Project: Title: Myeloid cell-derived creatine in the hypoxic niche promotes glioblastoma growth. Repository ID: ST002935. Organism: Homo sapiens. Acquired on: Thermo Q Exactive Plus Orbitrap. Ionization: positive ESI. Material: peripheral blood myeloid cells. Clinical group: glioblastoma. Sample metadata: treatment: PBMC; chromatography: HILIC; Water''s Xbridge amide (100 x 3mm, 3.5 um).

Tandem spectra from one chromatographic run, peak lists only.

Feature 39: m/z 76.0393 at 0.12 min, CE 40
-----
58.0652, 100
60.9373, 35
57.3374, 34
51.4507, 33
-----

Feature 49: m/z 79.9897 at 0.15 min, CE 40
-----
62.4967, 100
61.5645, 91
71.0075, 90
53.5143, 84
52.8069, 83
-----

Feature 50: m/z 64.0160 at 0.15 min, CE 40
-----
52.8819, 100
61.7153, 80
62.0791, 66
53.2475, 65
57.1709, 62
57.7855, 60
56.4779, 60
61.0295, 59
53.8088, 56
50.8945, 53
-----

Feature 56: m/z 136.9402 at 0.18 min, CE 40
-----
118.8960, 100
96.2725, 95
76.2945, 93
117.4145, 92
98.5825, 91
66.2231, 78
-----

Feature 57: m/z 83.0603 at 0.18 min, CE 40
-----
56.0497, 100
81.2810, 66
54.3041, 43
-----

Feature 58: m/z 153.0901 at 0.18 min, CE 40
-----
59.0606, 100
112.0289, 1
126.9132, 1
-----

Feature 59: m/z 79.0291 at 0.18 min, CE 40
-----
52.0185, 100
79.0290, 11
76.7892, 3
58.3107, 3
71.6699, 3
74.3787, 3
55.5460, 3
-----

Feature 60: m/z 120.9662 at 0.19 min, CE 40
-----
92.5823, 100
82.1227, 94
99.0949, 94
76.7825, 74
66.8308, 71
-----

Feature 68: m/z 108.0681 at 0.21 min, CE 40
-----
56.6026, 100
55.3845, 91
-----

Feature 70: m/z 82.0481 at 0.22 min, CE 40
-----
55.0374, 100
54.0340, 84
82.0482, 79
65.8363, 32
54.2124, 31
-----

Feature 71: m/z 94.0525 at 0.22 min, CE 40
-----
53.0261, 100
63.4729, 89
64.4946, 86
-----

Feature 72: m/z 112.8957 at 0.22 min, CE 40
-----
112.8956, 100
67.0540, 13
-----

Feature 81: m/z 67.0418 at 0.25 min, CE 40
-----
63.3313, 100
-----

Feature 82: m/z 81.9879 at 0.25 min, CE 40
-----
55.0375, 100
64.0139, 51
54.0341, 42
-----

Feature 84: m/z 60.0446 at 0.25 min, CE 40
-----
60.0446, 100
54.3870, 2
57.2040, 1
-----

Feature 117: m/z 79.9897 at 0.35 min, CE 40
-----
63.6854, 100
-----

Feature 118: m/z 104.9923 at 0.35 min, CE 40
-----
64.0160, 100
100.7483, 53
71.9516, 52
67.3504, 52
50.1270, 42
53.7699, 42
-----

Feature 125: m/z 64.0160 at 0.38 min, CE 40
-----
59.7438, 100
-----

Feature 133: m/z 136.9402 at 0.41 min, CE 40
-----
117.9005, 100
54.7099, 94
124.7288, 92
64.5004, 91
118.7204, 89
50.4398, 77
53.2567, 70
-----

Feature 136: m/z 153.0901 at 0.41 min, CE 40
-----
59.0606, 100
93.8911, 1
-----

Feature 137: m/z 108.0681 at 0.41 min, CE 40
-----
91.0472, 100
93.4749, 96
83.9404, 91
74.7357, 90
78.3795, 89
103.6612, 86
87.4448, 82
-----

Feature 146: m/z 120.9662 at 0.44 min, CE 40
-----
113.6947, 100
63.5637, 99
59.0971, 96
70.9791, 88
50.5270, 79
-----

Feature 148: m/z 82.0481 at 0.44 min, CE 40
-----
55.0373, 100
54.0339, 55
50.7250, 47
-----

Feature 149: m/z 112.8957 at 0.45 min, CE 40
-----
113.1073, 100
112.8956, 84
113.0709, 27
113.0534, 9
-----

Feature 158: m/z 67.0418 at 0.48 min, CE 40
-----
67.0416, 100
52.7482, 60
64.7608, 59
61.6918, 54
51.8666, 52
-----

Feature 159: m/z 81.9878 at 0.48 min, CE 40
-----
55.0374, 100
54.0342, 71
79.5593, 37
57.3054, 35
65.4912, 35
58.8217, 30
67.5738, 26
-----

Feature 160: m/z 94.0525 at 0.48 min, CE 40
-----
52.0183, 100
53.0263, 89
68.9398, 80
-----

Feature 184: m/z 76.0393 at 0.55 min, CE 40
-----
58.0653, 100
68.4273, 74
60.3906, 74
74.4949, 69
58.9803, 68
53.4059, 67
51.7138, 54
-----

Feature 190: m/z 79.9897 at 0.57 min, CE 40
-----
56.5718, 100
-----

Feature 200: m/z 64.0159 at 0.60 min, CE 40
-----
57.7938, 100
-----

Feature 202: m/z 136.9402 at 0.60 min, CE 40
-----
95.0793, 100
91.0414, 94
69.9607, 89
-----

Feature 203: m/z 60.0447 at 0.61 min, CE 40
-----
60.0446, 100
54.2938, 1
-----

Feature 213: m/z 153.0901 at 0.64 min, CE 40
-----
59.0606, 100
131.3015, 1
60.3717, 1
-----

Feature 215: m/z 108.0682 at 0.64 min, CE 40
-----
92.0641, 100
80.8268, 87
75.7896, 86
57.5094, 83
60.4180, 81
-----

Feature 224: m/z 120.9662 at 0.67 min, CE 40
-----
92.1876, 100
87.0076, 94
-----

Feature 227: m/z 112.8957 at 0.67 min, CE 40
-----
112.8956, 100
52.0791, 9
81.0023, 8
-----

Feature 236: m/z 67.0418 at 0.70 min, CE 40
-----
60.4772, 100
65.4342, 89
-----

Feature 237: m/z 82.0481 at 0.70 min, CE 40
-----
55.0374, 100
75.9874, 47
55.0754, 42
54.0341, 42
59.9544, 37
-----

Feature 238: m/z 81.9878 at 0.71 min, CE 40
-----
55.0375, 100
54.0340, 64
56.9945, 32
-----

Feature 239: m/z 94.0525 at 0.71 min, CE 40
-----
54.0341, 100
66.9813, 99
85.7578, 92
-----

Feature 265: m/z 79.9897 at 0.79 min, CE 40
-----
71.7250, 100
64.0986, 94
52.2448, 81
-----

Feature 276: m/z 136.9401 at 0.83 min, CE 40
-----
67.5876, 100
62.7980, 99
51.6058, 95
64.7543, 95
63.7882, 87
-----

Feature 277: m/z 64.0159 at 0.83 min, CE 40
-----
62.9364, 100
-----

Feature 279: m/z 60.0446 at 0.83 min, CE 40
-----
60.0446, 100
60.0639, 54
60.0578, 18
60.0810, 9
-----

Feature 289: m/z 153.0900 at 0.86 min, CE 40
-----
59.0606, 100
127.1590, 1
114.0615, 1
-----

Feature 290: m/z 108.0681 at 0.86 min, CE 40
-----
95.8252, 100
60.6785, 86
54.8748, 82
-----

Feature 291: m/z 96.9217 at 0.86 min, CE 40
-----
74.9566, 100
63.9326, 90
78.9397, 83
-----

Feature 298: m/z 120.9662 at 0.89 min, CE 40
-----
79.3523, 100
81.9236, 92
54.3688, 88
102.1846, 86
51.0086, 83
-----

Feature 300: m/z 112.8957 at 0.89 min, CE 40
-----
112.8956, 100
75.9553, 9
-----

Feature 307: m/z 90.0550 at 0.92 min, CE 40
-----
72.0808, 100
90.0548, 14
-----

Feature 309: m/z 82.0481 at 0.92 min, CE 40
-----
55.0373, 100
82.0478, 73
54.0340, 46
79.4889, 35
56.8212, 30
-----

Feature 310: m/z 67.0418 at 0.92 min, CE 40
-----
66.0339, 100
67.0292, 80
67.0417, 23
-----

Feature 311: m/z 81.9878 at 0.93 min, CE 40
-----
55.0374, 100
54.0341, 61
74.9232, 34
-----

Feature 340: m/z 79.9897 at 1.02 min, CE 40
-----
62.8376, 100
-----

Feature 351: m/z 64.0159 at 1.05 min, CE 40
-----
57.0739, 100
50.5302, 99
62.1108, 98
54.1026, 94
54.6830, 87
59.5605, 87
50.0898, 87
53.6780, 85
51.3185, 84
52.6143, 84
-----

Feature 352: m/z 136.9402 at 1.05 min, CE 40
-----
104.0909, 100
118.4232, 90
104.3107, 87
123.2117, 85
92.1596, 83
55.1669, 79
-----

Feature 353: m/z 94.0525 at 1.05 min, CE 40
-----
53.0263, 100
51.8576, 84
58.3618, 82
62.4426, 80
-----

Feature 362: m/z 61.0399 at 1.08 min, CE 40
-----
61.0398, 100
57.7226, 24
54.5543, 23
-----

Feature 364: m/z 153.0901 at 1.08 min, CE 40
-----
59.0606, 100
61.6154, 1
67.8235, 1
111.7462, 1
58.9853, 1
-----

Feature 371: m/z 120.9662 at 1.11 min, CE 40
-----
61.8618, 100
85.1254, 96
56.3561, 90
53.8664, 79
-----
